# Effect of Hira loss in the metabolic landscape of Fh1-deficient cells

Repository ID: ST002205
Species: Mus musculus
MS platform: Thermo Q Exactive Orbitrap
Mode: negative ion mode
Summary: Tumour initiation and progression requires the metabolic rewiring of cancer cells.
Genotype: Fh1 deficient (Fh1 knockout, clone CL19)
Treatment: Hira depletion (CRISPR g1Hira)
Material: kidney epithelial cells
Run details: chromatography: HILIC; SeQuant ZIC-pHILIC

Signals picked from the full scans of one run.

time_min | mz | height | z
0.25 | 219.187 | 1.0e5 | -
0.27 | 106.041 | 8.7e4 | -
0.55 | 138.020 | 8.4e5 | -
0.63 | 93.019 | 7.6e4 | -
0.66 | 167.054 | 7.7e4 | -
0.70 | 80.917 | 1.7e5 | -
0.72 | 142.917 | 8.3e4 | -
0.90 | 173.958 | 1.8e5 | -
0.90 | 529.131 | 9.9e4 | 1
0.90 | 166.062 | 8.2e4 | -
0.96 | 174.955 | 1.2e5 | -
0.96 | 219.187 | 9.3e4 | -
1.00 | 292.017 | 7.7e4 | -
1.02 | 409.109 | 3.3e5 | 1
1.04 | 472.105 | 1.7e5 | 1
1.04 | 317.082 | 9.0e4 | -
1.06 | 85.029 | 3.6e5 | -
1.06 | 289.088 | 2.2e5 | 1
1.06 | 167.852 | 9.0e4 | -
1.10 | 138.020 | 8.9e5 | -
1.12 | 333.078 | 3.8e5 | 1
1.14 | 343.064 | 3.1e5 | 1
1.14 | 154.948 | 3.1e5 | -
1.14 | 106.041 | 9.6e4 | -
1.16 | 232.925 | 2.3e5 | -
1.16 | 252.885 | 1.2e5 | -
1.16 | 107.934 | 8.2e4 | -
1.18 | 254.883 | 1.2e5 | -
1.18 | 172.993 | 7.6e4 | -
1.21 | 219.171 | 1.9e5 | -
1.21 | 219.165 | 1.0e5 | -
1.23 | 819.520 | 1.0e6 | 1
1.23 | 865.505 | 5.7e5 | 1
1.23 | 791.489 | 5.1e5 | 1
1.23 | 771.520 | 4.6e5 | -
1.23 | 795.520 | 4.4e5 | 1
1.23 | 867.517 | 3.5e5 | 1
1.23 | 843.519 | 2.9e5 | 1
1.23 | 767.489 | 1.9e5 | 1
1.23 | 461.161 | 1.3e5 | -
1.23 | 167.054 | 7.9e4 | -
1.23 | 419.012 | 7.7e4 | -
1.25 | 883.536 | 1.0e6 | 1
1.25 | 745.505 | 7.6e5 | -
1.25 | 857.520 | 7.1e5 | 1
1.25 | 760.517 | 6.7e5 | 1
1.25 | 859.535 | 5.2e5 | 1
1.25 | 817.505 | 4.9e5 | 1
1.25 | 773.537 | 4.8e5 | 1
1.25 | 793.504 | 4.7e5 | 1
1.25 | 465.306 | 4.5e5 | 1
1.25 | 769.504 | 3.8e5 | 1
1.25 | 743.489 | 3.5e5 | 1
1.25 | 786.532 | 3.4e5 | 1
1.25 | 797.535 | 3.0e5 | 1
1.25 | 758.500 | 3.0e5 | 1
1.25 | 861.551 | 3.0e5 | 1
1.25 | 810.532 | 2.9e5 | 1
1.25 | 833.520 | 2.9e5 | 1
1.25 | 841.504 | 2.3e5 | 1
1.25 | 717.473 | 2.2e5 | 1
1.25 | 855.505 | 2.1e5 | 1
1.25 | 489.279 | 1.9e5 | -
1.25 | 845.534 | 1.9e5 | 1
1.25 | 881.520 | 1.8e5 | 1
1.25 | 808.514 | 1.8e5 | -
1.25 | 812.545 | 1.5e5 | -
1.25 | 782.500 | 1.4e5 | -
1.25 | 831.504 | 1.4e5 | 1
1.25 | 799.551 | 1.1e5 | -
1.25 | 815.489 | 1.1e5 | -
1.25 | 807.504 | 9.8e4 | -
1.25 | 839.489 | 9.2e4 | -
1.25 | 765.475 | 8.9e4 | -
1.25 | 871.534 | 8.6e4 | -
1.27 | 273.128 | 6.7e5 | 2
1.27 | 535.285 | 3.0e5 | 1
1.27 | 788.548 | 2.2e5 | 1
1.27 | 465.290 | 1.9e5 | -
1.27 | 719.489 | 1.6e5 | -
1.27 | 718.419 | 1.1e5 | -
1.29 | 421.228 | 6.8e5 | 1
1.29 | 720.499 | 5.7e5 | 1
1.29 | 433.142 | 5.0e5 | 1
1.29 | 772.529 | 4.2e5 | -
1.29 | 732.484 | 3.3e5 | 1
1.29 | 766.539 | 2.7e5 | 1
1.29 | 409.312 | 1.7e5 | -
1.29 | 784.515 | 1.6e5 | -
1.29 | 125.900 | 1.4e5 | -
1.29 | 337.206 | 1.3e5 | -
1.29 | 671.419 | 1.1e5 | -
1.29 | 441.204 | 8.1e4 | -
1.29 | 72.827 | 7.7e4 | -
1.31 | 746.514 | 1.0e6 | -
1.31 | 738.511 | 5.5e5 | 1
1.31 | 339.201 | 5.2e5 | 1
1.31 | 866.557 | 4.9e5 | 1
1.31 | 840.541 | 4.7e5 | 1
1.31 | 599.361 | 4.6e5 | 1
